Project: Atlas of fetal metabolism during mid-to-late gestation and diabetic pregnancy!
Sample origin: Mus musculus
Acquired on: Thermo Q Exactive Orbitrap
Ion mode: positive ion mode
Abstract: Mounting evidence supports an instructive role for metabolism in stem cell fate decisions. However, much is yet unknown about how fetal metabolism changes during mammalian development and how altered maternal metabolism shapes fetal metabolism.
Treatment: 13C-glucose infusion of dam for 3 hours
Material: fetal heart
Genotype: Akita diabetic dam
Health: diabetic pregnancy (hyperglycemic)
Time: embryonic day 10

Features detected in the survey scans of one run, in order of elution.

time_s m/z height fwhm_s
573 76.0762 1.6e4 23
573 593.1175 1.2e4 13
573 226.1072 1.2e4 218
573 190.1436 1.2e4 43
573 204.1595 1.1e4 66
573 627.9466 1.1e4 43
573 338.3409 1.0e4 252
573 218.1016 9.8e3 23
573 388.1954 9.1e3 149
573 246.9846 8.9e3 23
573 394.1882 8.7e3 223
573 190.1821 8.4e3 50
576 183.0398 2.2e5 23
576 212.0616 1.4e5 37
576 338.9009 5.8e4 61
576 212.1381 4.1e4 17
576 212.1172 3.1e4 20
576 303.0466 2.0e4 23
576 538.0824 1.9e4 16
576 327.5956 1.5e4 13
576 217.1791 1.4e4 572
576 288.2888 1.3e4 37
576 648.7956 1.2e4 54
576 550.8196 1.1e4 44
576 200.1279 1.1e4 229
580 178.0537 1.9e5 20
580 134.0447 1.7e5 20
580 364.0642 1.5e5 20
580 179.0571 1.1e5 16
580 180.0604 4.1e4 16
580 135.0480 3.8e4 20
580 136.0514 3.2e4 16
580 367.0743 2.7e4 20
580 386.0460 2.6e4 16
580 159.0398 2.1e4 16
580 369.0809 2.0e4 16
580 214.9706 1.9e4 43
580 321.0571 1.8e4 13
580 570.9979 1.7e4 23
580 330.0722 1.1e4 60
580 225.1226 1.0e4 233
580 154.0860 8.0e3 41
583 267.0563 6.0e4 20
583 242.6411 2.1e4 20
583 228.0257 1.9e4 13
583 226.0184 1.9e4 20
583 282.0962 1.8e4 47
583 200.0354 1.5e4 13
583 221.1485 1.5e4 13
583 332.1844 1.4e4 303
583 245.0327 1.4e4 13
583 280.1132 1.3e4 13
583 270.0814 1.2e4 13
583 232.1174 9.6e3 254
586 278.0629 2.2e5 17
586 175.1439 2.1e5 20
586 283.0182 1.7e5 20
586 261.0364 1.2e5 20
586 508.0018 1.2e5 27
586 284.0829 1.2e5 17
586 289.0383 9.3e4 20
586 319.1127 8.2e4 17
586 225.0155 6.7e4 20
586 281.0729 5.6e4 20
586 243.0259 5.6e4 20
586 286.0282 4.6e4 20
586 131.1178 3.9e4 27
586 231.0356 3.4e4 17
586 74.0970 3.2e4 44
586 264.0466 3.2e4 17
586 218.0288 3.2e4 20
586 250.1281 3.2e4 23
586 249.0458 3.0e4 17
586 529.9855 2.0e4 31
586 246.0359 2.0e4 13
586 402.9767 1.6e4 13
586 472.1235 1.1e4 13
586 617.1771 9.8e3 50
586 104.0592 9.0e3 237
586 157.0856 8.7e3 34
586 353.2059 8.0e3 190
586 525.0276 7.9e3 17
590 211.0348 2.2e5 17
590 276.1547 1.6e5 17
590 304.1606 1.3e5 17
590 157.0242 7.9e4 17
590 212.0111 7.8e4 20
590 375.1136 5.2e4 17
590 212.1749 5.1e4 53
590 277.1022 4.6e4 14
590 193.0240 2.3e4 20
590 351.0677 2.1e4 23
590 161.0918 1.5e4 37
590 494.1054 1.4e4 17
590 133.0607 1.4e4 44
590 167.0448 1.1e4 17
590 373.0497 1.1e4 17
590 233.0166 1.0e4 14
590 228.0613 1.0e4 14
590 188.0915 9.1e3 406
590 226.1539 9.1e3 17
590 189.1788 6.9e3 17
593 210.0395 1.3e5 17
593 240.9244 1.2e5 64
593 416.8714 1.7e4 74
593 245.1490 1.4e4 47
593 199.0460 1.2e4 17
593 298.1364 1.2e4 14
593 183.9745 1.1e4 34
593 527.9934 1.0e4 20
593 153.1271 8.1e3 483
593 146.1173 7.6e3 500
597 332.0529 6.7e4 71
597 278.9091 4.0e4 90
597 226.0340 1.9e4 27
597 458.8600 1.7e4 54
597 452.8417 1.5e4 50
597 234.0967 1.4e4 54
597 556.8367 7.7e3 24
597 136.0755 6.6e3 24
600 305.0971 2.4e5 17
600 142.9479 1.4e5 54
600 290.0974 9.1e4 21
600 327.0789 6.9e4 21
600 478.8339 2.3e4 44
600 452.0119 2.1e4 51
600 158.9217 2.1e4 61
600 360.8826 1.7e4 54
600 408.1598 1.7e4 21
600 380.8568 1.7e4 51
600 164.9298 1.4e4 30
600 354.0349 1.4e4 44
600 549.9891 1.2e4 38
600 312.0792 9.5e3 14
600 378.0954 7.0e3 14
603 147.1126 1.2e5 24
603 328.9943 9.2e4 17
603 340.0799 8.9e4 17
603 212.1316 7.1e4 17
603 192.0500 7.1e4 17
603 262.9063 3.8e4 47
603 350.9760 3.4e4 14
603 184.0239 3.2e4 17
603 346.0206 2.7e4 14
603 373.9103 2.4e4 87
603 257.1682 1.5e4 513
603 217.9493 1.2e4 24
603 275.9339 1.1e4 41
603 438.8538 1.1e4 47
603 379.9149 1.1e4 37
603 395.8922 9.5e3 28
603 284.1959 8.0e3 24
603 103.0869 7.6e3 136
607 395.0856 2.7e4 21
607 308.1076 1.8e4 21
607 306.0924 9.9e3 14
607 410.0303 7.5e3 27
610 635.1397 2.1e5 17
610 309.1647 1.4e5 20
610 291.0815 1.2e5 17
610 104.1087 4.8e4 20
610 313.0633 4.5e4 17
610 250.0504 3.5e4 54
610 104.0805 2.9e4 14
610 394.1446 2.9e4 17
610 236.1120 2.4e4 34
610 141.1132 2.2e4 588
610 104.1033 2.1e4 40
610 261.1206 1.2e4 50
610 203.1388 1.1e4 13
610 174.1599 1.0e4 44
610 370.2326 9.7e3 179
614 105.1105 2.8e5 30
614 307.0824 1.6e5 17
614 315.1575 1.5e5 24
614 212.0589 1.2e5 64
614 273.1472 1.0e5 20
614 238.0375 3.4e4 13
614 342.2011 2.7e4 34
614 300.1910 2.4e4 20
614 382.1993 2.2e4 24
614 423.1819 2.1e4 67
614 755.0944 1.3e4 13
614 189.1230 8.0e3 150
614 318.1539 7.9e3 60
614 415.2100 7.2e3 140
614 669.0771 7.2e3 13
614 331.0013 6.7e3 78
614 213.1118 6.5e3 119
617 212.1052 1.0e5 223
617 212.0104 5.8e4 23
617 277.1022 5.5e4 17
617 104.0950 4.9e4 30
617 104.0789 4.7e4 23
617 733.1086 4.2e4 20
617 212.1742 4.0e4 10
617 104.1102 3.6e4 27
617 134.9663 3.4e4 17
617 204.1471 3.2e4 23
617 590.0875 2.4e4 17
